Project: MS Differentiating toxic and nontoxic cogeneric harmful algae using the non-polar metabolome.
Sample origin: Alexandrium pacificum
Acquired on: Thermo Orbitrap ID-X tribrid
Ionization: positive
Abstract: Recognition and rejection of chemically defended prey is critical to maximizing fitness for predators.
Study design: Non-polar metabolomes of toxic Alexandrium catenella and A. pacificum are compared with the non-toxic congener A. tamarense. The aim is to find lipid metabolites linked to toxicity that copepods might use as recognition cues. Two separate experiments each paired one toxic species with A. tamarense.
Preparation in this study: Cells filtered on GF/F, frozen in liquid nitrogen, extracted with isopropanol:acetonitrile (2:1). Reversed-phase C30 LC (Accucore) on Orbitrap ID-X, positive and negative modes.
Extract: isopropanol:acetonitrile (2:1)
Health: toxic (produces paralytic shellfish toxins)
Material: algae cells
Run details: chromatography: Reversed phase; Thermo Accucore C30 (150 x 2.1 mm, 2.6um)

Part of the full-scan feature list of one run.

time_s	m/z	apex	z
423	986.723	4.7e7	1
423	974.723	9.6e6	1
423	1032.802	8.3e6	1
423	1046.817	5.4e6	1
423	1098.818	4.8e6	1
424	610.613	5.8e6	1
424	1224.865	5.0e6	1
425	836.677	3.1e7	1
425	862.683	5.5e6	-
425	804.672	6.4e6	1
425	1082.836	4.3e6	1
426	888.707	4.4e7	1
426	1128.316	5.6e6	1
427	1012.739	6.3e6	1
427	958.786	5.2e6	1
427	938.723	1.5e8	1
427	1008.801	1.4e7	1
427	1022.817	8.3e6	1
427	904.760	5.2e6	1
427	878.745	5.0e6	1
427	966.755	4.6e6	1
427	943.678	4.5e6	1
428	988.739	1.5e8	1
428	1058.817	8.6e6	1
428	1072.833	5.0e6	1
430	886.692	1.0e8	1
430	860.676	7.8e7	1
430	956.770	8.8e6	1
430	930.755	7.0e6	1
430	864.699	7.0e6	1
430	970.786	5.7e6	1
430	944.770	5.4e6	1
431	874.692	6.8e6	1
431	954.776	6.1e6	1
431	928.760	5.1e6	1
432	964.739	1.1e8	1
432	1034.817	7.4e6	1
432	1048.833	4.4e6	1
433	1203.335	7.5e6	1
433	1202.335	5.8e6	-
434	1014.754	1.8e8	1
434	1084.833	8.0e6	1
434	1098.849	5.4e6	1
434	1019.710	4.6e6	1
434	922.786	6.3e6	1
435	838.692	7.8e7	1
435	699.596	4.0e7	1
435	786.701	2.7e7	1
435	800.716	1.5e7	1
435	908.770	9.7e6	1
435	888.708	1.7e8	1
435	862.692	8.0e7	1
435	932.771	7.6e6	1
435	893.663	6.1e6	1
436	958.786	1.3e7	1
436	972.802	9.0e6	1
436	946.786	4.9e6	1
437	762.661	6.5e6	1
437	836.734	6.0e6	1
437	886.750	4.7e6	1
437	786.661	1.0e7	1
438	990.755	1.2e8	1
438	940.739	7.4e7	1
438	812.677	8.5e6	1
438	1060.833	6.9e6	1
438	1010.817	6.1e6	1
439	1040.770	2.6e7	1
439	995.710	5.0e6	1
439	824.713	5.0e6	1
440	1016.770	1.1e7	1
440	1276.354	5.6e6	1
441	914.723	1.4e8	1
441	864.708	8.0e7	1
441	984.802	9.4e6	1
441	934.786	8.5e6	1
441	998.817	6.5e6	1
441	919.679	6.0e6	1
441	948.802	5.8e6	1
442	770.666	1.1e7	1
443	1447.169	6.3e6	1
443	858.755	5.5e6	1
443	788.677	4.1e7	1
444	966.755	2.8e7	1
445	840.708	6.9e7	1
445	910.786	9.5e6	1
445	924.802	5.6e6	1
445	918.755	4.5e6	1
446	960.802	2.2e7	1
446	895.679	7.0e6	1
446	890.723	2.4e8	1
446	974.817	1.3e7	1
447	940.739	1.4e8	1
447	914.723	8.6e7	1
447	1010.817	9.3e6	1
447	1024.833	6.7e6	1
447	984.802	6.3e6	-
447	712.645	5.7e6	1
447	1350.372	5.5e6	-
447	888.708	1.5e7	1
447	1351.373	7.6e6	1
